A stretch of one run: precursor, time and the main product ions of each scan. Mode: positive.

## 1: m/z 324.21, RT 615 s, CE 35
212.03 : 34; 268.14 : 999

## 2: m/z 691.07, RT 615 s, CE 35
299.17 : 913; 576.24 : 438; 623.81 : 467; 644.63 : 393; 645.81 : 402; 663.82 : 572; 667.62 : 458; 675.74 : 999; 688.79 : 744; 691.05 : 914

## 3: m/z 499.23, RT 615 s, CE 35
157.04 : 61; 301.16 : 41; 302.21 : 98; 319.19 : 954; 337.19 : 999; 481.16 : 46; 482.38 : 73

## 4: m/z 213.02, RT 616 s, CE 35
148.97 : 119; 166.94 : 930; 171.21 : 126; 172.00 : 129; 177.19 : 109; 182.98 : 194; 184.88 : 152; 192.36 : 149; 194.46 : 114; 195.09 : 999

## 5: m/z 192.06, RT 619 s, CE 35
118.93 : 408; 147.62 : 243; 150.91 : 999; 156.20 : 856; 163.85 : 227; 169.04 : 452; 171.14 : 683; 173.91 : 290; 174.58 : 310; 183.02 : 399

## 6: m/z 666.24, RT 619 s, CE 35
288.15 : 87; 306.12 : 173; 324.24 : 475; 342.13 : 34; 450.17 : 40; 468.26 : 104; 486.15 : 999; 504.21 : 146

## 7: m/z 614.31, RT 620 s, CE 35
300.82 : 256; 307.34 : 259; 484.32 : 411; 568.24 : 853; 568.96 : 390; 582.28 : 247; 590.99 : 559; 592.02 : 531; 598.08 : 999; 614.00 : 332

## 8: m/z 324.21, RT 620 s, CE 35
268.14 : 999

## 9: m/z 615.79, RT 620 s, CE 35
421.98 : 284; 521.92 : 391; 535.03 : 366; 542.72 : 550; 569.47 : 250; 573.63 : 999; 579.17 : 298; 592.36 : 258; 597.78 : 373; 602.18 : 258

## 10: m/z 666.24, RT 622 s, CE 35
288.15 : 90; 306.17 : 118; 324.16 : 498; 342.20 : 48; 468.27 : 76; 486.14 : 999; 504.18 : 113

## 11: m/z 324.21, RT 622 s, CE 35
212.12 : 33; 268.16 : 999

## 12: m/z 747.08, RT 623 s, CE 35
476.16 : 458; 482.19 : 530; 515.15 : 422; 614.91 : 423; 615.57 : 589; 630.35 : 891; 636.27 : 715; 680.69 : 999; 728.46 : 422; 744.65 : 575

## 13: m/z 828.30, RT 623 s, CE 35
288.14 : 77; 306.06 : 56; 324.22 : 242; 342.20 : 87; 468.13 : 103; 486.28 : 435; 612.12 : 49; 630.18 : 117; 648.29 : 999; 666.28 : 317

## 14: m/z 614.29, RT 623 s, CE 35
455.30 : 670; 457.33 : 613; 463.70 : 999; 486.46 : 377; 499.68 : 297; 530.37 : 319; 547.76 : 776; 564.35 : 450; 596.08 : 260; 605.09 : 233

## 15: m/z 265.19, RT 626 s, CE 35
114.97 : 65; 115.99 : 42; 132.99 : 999; 202.96 : 34; 219.06 : 83; 221.09 : 36; 223.98 : 108; 247.00 : 267; 248.20 : 99; 255.76 : 57

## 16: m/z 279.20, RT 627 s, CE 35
115.08 : 54; 116.02 : 49; 132.95 : 999; 146.98 : 257; 149.02 : 54; 166.97 : 97; 204.87 : 96; 233.22 : 39; 261.07 : 170; 270.50 : 49

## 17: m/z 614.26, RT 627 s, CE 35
455.43 : 729; 464.34 : 409; 468.31 : 381; 471.52 : 999; 482.40 : 542; 521.94 : 432; 548.51 : 528; 572.80 : 437; 596.06 : 825; 601.55 : 665

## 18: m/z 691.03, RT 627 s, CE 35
472.42 : 214; 504.12 : 331; 522.44 : 229; 558.31 : 999; 572.41 : 214; 591.46 : 266; 617.25 : 215; 645.34 : 332; 672.91 : 518; 682.18 : 393

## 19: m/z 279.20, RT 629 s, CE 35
114.88 : 81; 116.03 : 80; 132.96 : 999; 147.03 : 227; 149.04 : 41; 166.86 : 42; 204.96 : 45; 261.08 : 148

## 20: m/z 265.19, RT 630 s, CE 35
114.96 : 63; 116.00 : 50; 132.93 : 999; 219.09 : 36; 229.19 : 46; 247.05 : 177; 248.17 : 67; 255.92 : 34

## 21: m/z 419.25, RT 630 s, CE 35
287.14 : 999; 383.05 : 66; 401.03 : 191

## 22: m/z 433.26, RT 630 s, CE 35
287.16 : 663; 301.17 : 999; 397.11 : 106; 415.08 : 462

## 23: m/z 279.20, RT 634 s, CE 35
115.02 : 75; 115.99 : 45; 132.94 : 999; 146.98 : 211; 204.88 : 44; 225.15 : 41; 243.08 : 78; 261.12 : 181

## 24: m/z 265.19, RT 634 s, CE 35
114.97 : 50; 115.99 : 50; 133.02 : 999; 229.05 : 71; 247.10 : 112; 248.04 : 44

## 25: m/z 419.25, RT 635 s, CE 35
287.17 : 999; 383.18 : 77; 401.05 : 193

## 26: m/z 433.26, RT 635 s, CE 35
287.22 : 679; 301.22 : 999; 397.08 : 110; 415.05 : 547

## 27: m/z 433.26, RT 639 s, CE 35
287.17 : 750; 301.26 : 999; 397.09 : 113; 414.37 : 47; 415.05 : 447

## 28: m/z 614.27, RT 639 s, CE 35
308.40 : 306; 340.34 : 260; 451.26 : 571; 468.19 : 301; 482.19 : 841; 539.12 : 559; 540.31 : 372; 568.08 : 999; 595.75 : 512; 596.48 : 519

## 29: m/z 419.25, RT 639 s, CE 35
287.18 : 999; 383.19 : 70; 401.17 : 192

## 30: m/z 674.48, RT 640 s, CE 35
410.02 : 227; 412.31 : 184; 428.07 : 317; 525.53 : 83; 528.00 : 267; 528.92 : 68; 542.21 : 999; 590.37 : 127; 620.16 : 77; 657.34 : 91

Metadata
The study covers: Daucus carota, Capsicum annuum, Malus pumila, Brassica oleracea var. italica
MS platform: LTQ-FT (Thermo Fisher Scientific)
This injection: isolate: KDRI2022_SE62_KP010; tissue: peeled fruit; organism: Citrus unshiu
Dataset: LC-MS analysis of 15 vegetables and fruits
